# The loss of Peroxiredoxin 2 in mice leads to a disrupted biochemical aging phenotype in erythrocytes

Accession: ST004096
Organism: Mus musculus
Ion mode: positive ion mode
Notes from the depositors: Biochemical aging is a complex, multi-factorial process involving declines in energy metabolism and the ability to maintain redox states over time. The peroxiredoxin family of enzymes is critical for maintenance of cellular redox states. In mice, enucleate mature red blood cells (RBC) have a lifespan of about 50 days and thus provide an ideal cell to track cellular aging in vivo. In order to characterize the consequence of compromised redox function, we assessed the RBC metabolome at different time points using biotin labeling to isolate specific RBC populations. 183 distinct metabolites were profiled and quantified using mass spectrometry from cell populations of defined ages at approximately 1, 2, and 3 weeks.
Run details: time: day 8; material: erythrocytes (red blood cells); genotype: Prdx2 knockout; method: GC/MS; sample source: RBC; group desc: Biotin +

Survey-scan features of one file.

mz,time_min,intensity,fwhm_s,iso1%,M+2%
132.8,6.63,6.2e4,3,-,-
95.8,6.64,7.3e4,2,-,-
466.3,6.64,6.8e4,1,-,-
281.1,6.64,1.7e5,2,30,-
72.2,6.65,1.5e5,9,-,-
59.0,6.66,7.4e4,3,-,-
188.1,6.66,6.8e4,1,-,-
149.2,6.67,8.6e4,3,-,-
188.4,6.68,6.8e4,1,-,-
149.2,6.68,8.2e4,2,-,-
209.2,6.69,8.1e4,6,-,-
69.0,6.70,1.1e5,4,-,-
192.9,6.70,6.6e4,2,-,-
96.2,6.71,6.7e4,2,-,-
282.2,6.72,6.5e4,2,-,-
120.0,6.73,7.6e4,2,-,-
66.1,6.74,7.3e4,1,-,-
209.1,6.75,2.1e5,3,-,-
148.1,6.75,1.0e5,2,-,-
283.1,6.75,8.2e4,2,-,-
187.1,6.75,8.2e4,2,-,-
296.2,6.75,7.6e4,1,-,-
211.1,6.75,6.5e4,3,-,-
229.2,6.75,6.1e4,1,-,-
150.1,6.75,5.8e4,1,-,-
72.0,6.75,2.4e5,3,-,-
70.1,6.75,1.9e5,1,-,-
144.2,6.75,1.9e5,1,-,-
410.1,6.75,1.4e5,1,-,-
186.2,6.75,1.3e5,1,-,-
225.3,6.75,1.3e5,1,-,-
299.2,6.75,1.3e5,3,33,-
191.2,6.75,1.1e5,3,-,-
221.2,6.75,8.8e4,1,-,-
59.1,6.75,8.4e4,3,-,-
116.0,6.75,7.9e4,1,-,-
282.2,6.75,7.6e4,1,-,-
160.2,6.75,7.3e4,1,-,-
297.4,6.75,7.2e4,2,-,-
151.0,6.75,6.2e4,2,-,-
249.1,6.75,5.8e4,2,-,-
69.1,6.75,1.3e5,6,-,-
96.2,6.75,6.7e4,3,-,-
279.1,6.76,1.3e5,2,-,-
206.4,6.77,2.1e5,2,-,-
295.2,6.77,1.7e5,3,-,-
281.2,6.77,1.6e5,3,-,-
149.2,6.77,9.4e4,1,-,-
167.8,6.77,8.8e4,2,-,-
298.2,6.77,8.7e4,2,-,-
300.0,6.77,8.1e4,2,-,-
100.1,6.77,6.9e4,3,-,-
131.1,6.77,6.8e4,5,-,-
248.0,6.77,6.3e4,2,-,-
192.2,6.77,9.7e4,1,-,-
265.2,6.77,8.1e4,1,-,-
204.7,6.77,7.9e4,3,-,-
190.7,6.77,6.7e4,2,-,-
70.1,6.78,1.8e5,1,-,-
56.1,6.78,6.4e4,2,-,-
160.2,6.78,8.9e4,1,-,-
76.0,6.78,8.3e4,4,-,-
145.1,6.78,8.3e4,3,-,-
117.1,6.78,7.6e4,2,-,-
116.0,6.78,7.5e4,2,-,-
143.2,6.78,6.9e4,2,-,-
145.6,6.80,8.0e4,2,-,-
76.5,6.81,8.6e4,1,-,-
192.2,6.81,7.5e4,2,-,-
86.1,6.82,7.0e4,2,-,-
145.9,6.83,8.4e4,2,-,-
191.1,6.83,1.1e5,3,-,-
95.8,6.83,6.4e4,3,-,-
149.1,6.84,9.7e4,2,-,-
96.2,6.84,6.1e4,2,-,-
192.2,6.85,8.2e4,4,-,-
209.1,6.85,8.3e4,3,-,-
281.2,6.87,1.2e5,4,-,-
221.2,6.87,8.9e4,1,-,-
144.2,6.87,8.3e4,1,-,-
193.1,6.90,5.8e4,2,-,-
278.3,6.90,2.1e5,1,-,-
71.4,6.90,7.8e4,1,-,-
279.2,6.90,7.5e4,1,-,-
190.4,6.90,6.4e4,1,-,-
216.2,6.90,1.8e5,1,-,-
59.1,6.90,1.7e5,1,-,-
217.0,6.90,1.7e5,1,-,-
116.0,6.90,1.4e5,1,-,-
189.0,6.90,1.2e5,1,-,-
201.3,6.90,1.0e5,1,-,-
202.4,6.90,9.8e4,1,-,-
101.0,6.90,7.7e4,1,-,-
145.3,6.90,7.2e4,4,-,-
187.3,6.90,7.1e4,1,-,-
55.1,6.90,5.9e4,2,-,-
117.3,6.90,5.8e4,1,-,-
133.1,6.91,1.7e5,1,-,-
117.0,6.91,1.3e5,2,-,-
114.0,6.91,1.2e5,1,-,-
76.0,6.91,1.1e5,2,-,-
131.2,6.91,9.7e4,1,-,-
220.8,6.91,6.2e4,3,-,-
113.1,6.91,2.6e5,1,-,-
255.2,6.91,2.3e5,1,-,-
70.1,6.91,1.2e5,1,-,-
132.0,6.91,1.2e5,2,-,-
182.2,6.91,1.0e5,1,-,-
239.1,6.91,9.7e4,2,-,-
158.0,6.91,8.8e4,1,-,-
98.1,6.91,8.0e4,2,-,-
71.0,6.91,7.7e4,1,-,-
86.1,6.91,7.5e4,3,-,-
116.6,6.91,6.8e4,1,-,-
167.1,6.91,6.6e4,1,-,-
84.2,6.91,6.6e4,1,-,-
112.3,6.91,6.5e4,2,-,-
130.4,6.91,6.2e4,2,-,-
85.1,6.92,8.4e4,1,-,-
58.2,6.92,8.1e4,2,-,-
115.0,6.92,8.0e4,2,-,-
215.2,6.94,9.6e4,2,-,-
117.1,6.94,8.6e4,2,-,-
66.1,6.94,7.3e4,3,-,-
117.3,6.95,7.9e4,2,-,-
221.0,6.95,1.4e5,1,25,19
132.9,6.95,7.1e4,4,-,-
78.0,6.96,6.0e4,3,-,-
156.1,6.97,6.0e4,1,-,-
209.1,6.97,9.9e4,3,-,-
59.1,6.97,8.0e4,1,-,-
126.3,6.98,6.4e4,1,-,-
149.2,6.98,6.2e4,2,-,-
299.2,6.99,7.3e4,1,-,-
146.7,7.00,2.0e5,2,-,-
69.3,7.02,6.7e4,3,-,-
133.2,7.02,6.2e4,2,-,-
117.1,7.03,1.4e5,2,-,-
172.2,7.03,2.1e5,1,15,11
74.2,7.03,1.4e5,2,-,-
58.1,7.03,1.4e5,1,-,-
100.2,7.03,1.1e5,2,-,-
126.4,7.03,6.8e4,2,-,-
115.1,7.03,6.8e4,2,-,-
125.9,7.04,1.1e5,2,-,-
59.1,7.04,7.7e4,2,-,-
98.0,7.04,7.5e4,2,-,-
100.9,7.04,7.2e4,1,-,-
103.0,7.04,6.4e4,1,-,-
130.2,7.04,6.1e4,2,-,-
192.1,7.05,6.9e4,6,-,-
209.1,7.07,9.3e4,3,-,-
99.0,7.07,7.7e4,2,-,-
68.5,7.07,6.1e4,1,-,-
56.1,7.08,1.5e5,2,-,-
54.1,7.08,6.0e4,2,-,-
70.1,7.09,6.6e4,2,-,-
96.1,7.09,2.4e5,1,-,-
111.5,7.09,1.2e5,1,-,-
149.1,7.09,1.2e5,2,-,-
84.0,7.09,5.8e4,2,-,-
281.2,7.10,9.8e4,3,-,-
291.2,7.10,2.0e5,1,-,-
117.3,7.10,1.4e5,2,-,-
101.1,7.10,1.3e5,1,-,-
292.4,7.10,1.1e5,1,-,-
128.3,7.10,6.4e4,1,-,-
57.2,7.11,9.0e4,2,-,-
132.4,7.11,8.1e4,2,-,-
217.2,7.11,8.0e4,1,-,-
100.4,7.11,7.5e4,2,-,-
116.2,7.11,6.4e4,2,-,-
120.1,7.11,6.3e4,2,-,-
131.2,7.11,8.8e4,1,-,-
100.1,7.11,6.1e4,2,-,-
146.4,7.12,1.3e5,4,-,-
148.1,7.12,1.1e5,3,-,-
206.1,7.12,7.5e4,5,-,-
133.1,7.12,6.4e4,4,-,-
205.8,7.14,6.2e4,6,-,-
299.2,7.16,6.6e4,2,34,-
96.2,7.16,6.1e4,1,-,-
192.2,7.17,6.3e4,2,-,-
72.4,7.19,1.9e5,2,-,-
66.0,7.19,6.3e4,1,-,-
209.1,7.19,9.8e4,4,-,-
95.9,7.21,6.4e4,1,-,-
146.2,7.22,1.0e5,4,-,-
66.0,7.22,7.1e4,2,-,-
72.2,7.22,1.1e5,2,-,-
191.0,7.23,7.6e4,3,-,-
149.3,7.23,6.1e4,3,-,-
170.1,7.24,5.9e4,1,-,-
192.1,7.24,5.9e4,5,-,-
96.1,7.25,6.0e4,2,-,-
133.0,7.29,8.4e4,2,-,-
72.3,7.31,1.1e5,3,-,-
146.2,7.31,6.7e4,2,-,-
114.1,7.32,9.9e4,2,-,-
78.2,7.32,6.2e4,1,-,-
